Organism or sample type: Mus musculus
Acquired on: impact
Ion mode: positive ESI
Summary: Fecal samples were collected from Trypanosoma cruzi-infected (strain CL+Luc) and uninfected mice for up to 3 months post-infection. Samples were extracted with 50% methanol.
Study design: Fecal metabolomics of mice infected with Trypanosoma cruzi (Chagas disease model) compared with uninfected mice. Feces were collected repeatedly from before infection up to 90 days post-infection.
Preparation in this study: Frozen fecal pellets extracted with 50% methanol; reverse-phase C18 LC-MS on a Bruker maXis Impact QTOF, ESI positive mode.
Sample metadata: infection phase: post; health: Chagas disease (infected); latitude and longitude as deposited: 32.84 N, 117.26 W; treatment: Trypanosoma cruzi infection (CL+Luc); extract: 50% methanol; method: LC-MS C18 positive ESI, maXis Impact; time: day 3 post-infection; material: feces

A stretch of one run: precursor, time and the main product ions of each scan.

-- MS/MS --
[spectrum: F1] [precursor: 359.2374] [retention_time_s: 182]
72.0866(2311)
83.0660(1789)
84.0499(4277)
86.1020(5317)
101.0757(2114)
110.0773(2551)
120.0860(1889)
129.0722(1958)
132.1068(1677)
136.0809(2142)
138.0968(2798)
182.1330(5981)
183.1167(9999)
196.1485(5175)
197.1331(5009)
200.1439(2030)
201.1264(2949)
214.1584(1665)

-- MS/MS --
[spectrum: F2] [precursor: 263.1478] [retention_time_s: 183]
70.0718(686)
72.0869(150)
86.1032(150)
91.0610(108)
93.0759(207)
103.0596(1019)
105.0494(102)
110.0768(184)
116.0753(2304)
117.0783(108)
120.0859(9999)
121.0890(787)
161.1373(113)

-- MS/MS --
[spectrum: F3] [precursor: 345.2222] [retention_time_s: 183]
72.0875(2212)
86.1025(3498)
87.0611(958)
98.0299(1205)
110.0766(936)
127.0916(4770)
129.1069(976)
130.0912(1282)
132.0499(1369)
132.1070(1605)
141.1066(7939)
152.0753(2839)
155.1221(1612)
169.1016(4074)
186.1284(9999)
200.1441(1445)
201.1265(1108)
330.1246(1584)

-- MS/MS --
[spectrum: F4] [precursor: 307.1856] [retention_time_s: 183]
70.0715(9999)
84.0869(1654)
86.1025(2118)
110.0758(2427)
112.0919(6664)
120.0863(1379)
128.0759(1236)
129.1068(818)
130.0691(891)
130.0897(1016)
136.0814(1028)
137.0641(3427)
147.1177(769)
150.0594(793)
159.0964(723)
168.0845(720)
170.1017(3693)
175.1239(1199)

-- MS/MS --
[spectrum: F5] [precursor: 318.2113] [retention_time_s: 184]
70.0726(489)
72.0874(1588)
84.0857(641)
86.1023(2671)
87.0606(627)
102.0970(3354)
110.0771(620)
114.0966(1534)
116.0760(561)
120.0851(619)
123.1223(1067)
128.1123(690)
130.0924(465)
159.1176(9999)
160.1201(615)
173.1333(2243)
187.1113(471)
316.2148(568)

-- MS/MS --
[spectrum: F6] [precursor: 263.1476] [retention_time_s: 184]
70.0714(441)
72.0873(117)
84.0871(198)
86.1012(128)
93.0758(254)
103.0595(1099)
110.0761(144)
116.0754(2715)
117.0784(140)
120.0857(9999)
121.0888(821)
130.0699(136)
190.0526(128)

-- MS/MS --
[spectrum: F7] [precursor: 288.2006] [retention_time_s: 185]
72.0873(3466)
84.0872(299)
86.1024(2876)
110.0767(649)
116.0765(428)
120.0854(425)
129.1074(9999)
130.0693(264)
130.1098(815)
132.1068(904)
143.1225(1338)
156.0862(356)
157.1009(527)
159.0979(272)
168.0856(263)
170.1016(1316)
171.1122(266)
216.1084(455)

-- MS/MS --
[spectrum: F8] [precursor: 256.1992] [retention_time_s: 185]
81.0769(497)
84.0867(773)
96.0865(908)
108.0869(513)
110.0762(834)
110.1012(378)
112.1187(435)
120.0857(638)
124.1189(466)
130.0893(466)
192.1799(622)
199.0804(464)
220.1738(6866)
221.1779(634)
225.0588(1120)
236.1662(395)
238.1842(9999)
239.1870(1326)

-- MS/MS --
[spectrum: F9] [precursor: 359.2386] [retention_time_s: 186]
84.0503(2505)
86.1025(9979)
101.0754(1125)
109.1064(991)
110.0759(1749)
118.0914(3506)
131.1228(4436)
166.0920(1897)
182.1319(1640)
183.1167(7826)
197.0855(1114)
197.1337(1183)
201.1263(1051)
208.1002(1805)
228.1373(9999)
229.1232(5517)
242.1541(1866)
246.1487(1404)

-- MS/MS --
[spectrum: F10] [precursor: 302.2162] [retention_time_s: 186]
72.0866(5961)
84.0866(1881)
86.1023(9999)
110.0760(2883)
120.0854(2030)
129.1070(887)
130.0914(1521)
132.1083(1942)
136.0814(956)
143.1230(8119)
144.1093(918)
147.1175(1074)
157.1387(5580)
159.0950(1431)
171.1154(842)
175.1251(895)
195.0953(2462)
285.1255(994)

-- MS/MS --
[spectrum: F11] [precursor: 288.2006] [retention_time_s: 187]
72.0871(5659)
86.1029(3962)
110.0758(2920)
116.0763(1499)
120.0856(1105)
129.1075(8544)
132.1066(4414)
143.1215(3567)
156.0842(1482)
157.1035(1346)
168.0842(1938)
170.1013(9999)
171.1053(1224)
180.0855(2163)
189.1292(1221)
198.0968(1149)
210.0969(1058)
216.1068(2220)

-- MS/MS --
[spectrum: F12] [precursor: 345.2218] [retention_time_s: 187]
72.0871(3535)
86.1019(3286)
110.0771(1042)
127.0912(2060)
130.0907(973)
132.1070(1749)
141.1072(5131)
142.0907(3259)
166.0905(3261)
169.1014(3659)
183.1160(1045)
186.1273(1328)
187.1121(9999)
188.1159(1045)
201.1262(2251)
212.0960(4077)
229.1229(2146)
246.1499(1247)

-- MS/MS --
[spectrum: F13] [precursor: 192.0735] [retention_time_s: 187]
91.0596(346)
104.0543(113)
110.0758(207)
117.0633(125)
118.0703(651)
119.0758(103)
128.0544(5029)
129.0531(400)
132.0492(786)
135.0492(109)
146.0648(9999)
147.0684(643)
149.1125(366)
150.1200(134)

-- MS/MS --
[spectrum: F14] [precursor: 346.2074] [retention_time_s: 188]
72.0876(2593)
86.1021(4541)
110.0759(1294)
120.0843(1066)
127.0914(1888)
132.1058(1957)
141.1068(2442)
142.0912(2995)
166.0919(1211)
169.1020(2505)
183.1176(903)
186.1259(1100)
187.1119(9999)
201.1270(4421)
212.0955(1761)
215.1082(872)
229.1232(1250)
247.1338(1184)

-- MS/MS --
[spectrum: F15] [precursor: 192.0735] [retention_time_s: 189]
91.0602(325)
104.0555(144)
110.0760(155)
117.0626(132)
118.0702(621)
128.0545(5278)
129.0538(364)
132.0493(1198)
146.0648(9999)
147.0678(657)
149.1113(104)

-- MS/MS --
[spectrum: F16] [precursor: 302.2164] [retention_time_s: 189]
72.0871(4846)
86.1022(2849)
110.0767(887)
120.0845(950)
130.0711(1301)
132.0857(2697)
132.1066(4057)
143.1223(3193)
144.0867(2236)
146.0646(4272)
147.1180(737)
157.1382(1130)
159.0964(4209)
170.0645(759)
171.1170(967)
188.0744(9999)
203.1424(2678)
205.1017(822)

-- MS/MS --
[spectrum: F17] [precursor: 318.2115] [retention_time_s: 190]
72.0872(5995)
84.0864(941)
86.1021(4199)
110.0759(1590)
113.0774(600)
116.0760(779)
120.0852(2702)
132.1065(9999)
133.1090(680)
136.0799(568)
146.0647(811)
159.1176(4636)
173.1326(6440)
187.1118(1875)
201.1279(1848)
219.1380(9760)
220.1410(961)
266.0378(874)

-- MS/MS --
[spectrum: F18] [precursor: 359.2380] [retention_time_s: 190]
72.0868(4382)
84.0496(2387)
86.1023(7123)
110.0765(2026)
116.0755(1772)
117.1071(4753)
120.0860(1980)
132.1072(4768)
152.0751(1947)
183.1163(2099)
194.0860(2551)
197.1333(5732)
201.1272(2717)
211.1100(1841)
228.1382(2551)
229.1209(1998)
242.1534(9999)
243.1374(5224)

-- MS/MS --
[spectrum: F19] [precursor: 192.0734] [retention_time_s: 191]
91.0596(231)
104.0547(184)
117.0625(106)
118.0702(514)
128.0544(4887)
129.0549(457)
132.0492(1811)
133.0529(106)
146.0648(9999)
147.0680(652)

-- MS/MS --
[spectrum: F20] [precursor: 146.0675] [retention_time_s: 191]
75.0291(256)
77.0448(152)
91.0601(1542)
95.0554(218)
101.0449(341)
103.0600(167)
105.0503(677)
117.0623(909)
118.0695(432)
119.0541(345)
127.0466(159)
128.0544(9999)
129.0513(2929)
130.0467(451)
146.0646(3545)

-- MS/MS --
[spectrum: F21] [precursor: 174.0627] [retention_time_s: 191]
77.0448(150)
91.0599(760)
101.0440(128)
103.0623(130)
104.0548(840)
105.0500(316)
117.0613(285)
118.0705(888)
119.0561(143)
128.0543(9999)
129.0528(1409)
130.0456(269)
130.0693(130)
132.0486(4074)
133.0521(214)
146.0647(8080)
147.0679(645)

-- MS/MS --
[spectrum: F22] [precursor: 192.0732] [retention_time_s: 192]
91.0597(245)
104.0550(202)
118.0701(546)
128.0545(5048)
129.0546(464)
132.0494(1859)
133.0524(145)
146.0649(9999)
147.0683(619)

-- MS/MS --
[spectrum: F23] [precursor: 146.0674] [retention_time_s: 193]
75.0292(224)
77.0443(337)
91.0601(1925)
92.0637(133)
95.0555(370)
101.0441(410)
102.0473(151)
103.0596(300)
105.0505(893)
117.0623(1082)
118.0703(652)
119.0548(348)
127.0467(121)
128.0545(9999)
129.0514(3476)
130.0464(453)
146.0648(3820)

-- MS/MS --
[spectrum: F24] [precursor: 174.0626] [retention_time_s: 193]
77.0442(187)
91.0597(889)
101.0422(136)
103.0602(194)
104.0546(673)
105.0504(561)
117.0617(299)
118.0701(887)
128.0545(9999)
129.0510(1102)
130.0459(215)
132.0495(3962)
133.0519(243)
146.0651(7558)
147.0685(491)

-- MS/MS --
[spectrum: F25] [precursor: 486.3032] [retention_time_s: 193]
70.0710(1139)
86.1025(2324)
120.0855(677)
129.1075(834)
136.0804(772)
146.0644(1042)
147.1167(766)
157.1017(1723)
157.1385(1894)
159.0952(699)
167.0865(716)
169.1360(785)
185.0959(1931)
185.1332(2051)
215.1432(9999)
216.1464(1490)
243.1361(615)
302.1731(2018)

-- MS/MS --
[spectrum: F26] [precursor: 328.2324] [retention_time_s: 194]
70.0718(5546)
72.0879(1603)
84.0866(1134)
86.1022(3603)
110.0763(1040)
120.0868(1304)
130.0927(903)
134.0506(699)
136.0792(898)
169.1382(9999)
170.1418(933)
182.0542(3235)
185.1703(1348)
197.1313(1254)
208.0329(3108)
215.1424(986)
229.1587(645)
231.1738(1278)

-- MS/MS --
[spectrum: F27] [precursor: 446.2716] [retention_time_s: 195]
86.1023(5073)
110.0769(1759)
120.0860(2780)
129.1080(1987)
138.0962(2514)
141.1071(2010)
155.1221(2993)
159.0948(4560)
173.1335(3977)
182.1324(6191)
183.1170(9999)
185.1689(1830)
200.1436(7128)
201.1261(3288)
210.1282(1881)
219.1379(2744)
228.1391(1936)
317.1156(1778)

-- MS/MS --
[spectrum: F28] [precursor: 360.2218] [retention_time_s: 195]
72.0871(1406)
84.0500(1185)
86.1023(4191)
110.0761(1356)
116.0767(1195)
120.0856(9999)
132.1085(1240)
158.0991(2546)
175.1236(1747)
176.1111(1492)
197.1330(1072)
201.1288(1444)
205.1017(953)
215.1187(1276)
221.1322(3401)
243.1370(1126)
247.1136(1456)
263.1445(1185)

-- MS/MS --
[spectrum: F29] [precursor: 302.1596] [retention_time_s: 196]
70.0716(337)
110.0763(402)
114.0601(608)
116.0758(556)
125.0761(289)
130.0698(1278)
132.0855(3315)
133.0888(330)
142.0701(626)
144.0857(889)
159.0966(9999)
160.0989(921)
170.0645(1335)
184.0921(358)
186.1062(845)
231.1243(382)
257.1075(359)
285.1263(330)

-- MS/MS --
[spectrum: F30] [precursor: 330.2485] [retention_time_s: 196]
70.0718(1140)
72.0872(3227)
84.0861(1019)
86.1019(9999)
87.1038(579)
110.0769(1371)
118.0915(682)
120.0849(944)
130.0914(726)
136.0806(1269)
151.0536(729)
159.0958(586)
169.1382(2358)
170.0685(581)
185.1689(6391)
213.1637(740)
231.1745(2307)
268.1328(1015)
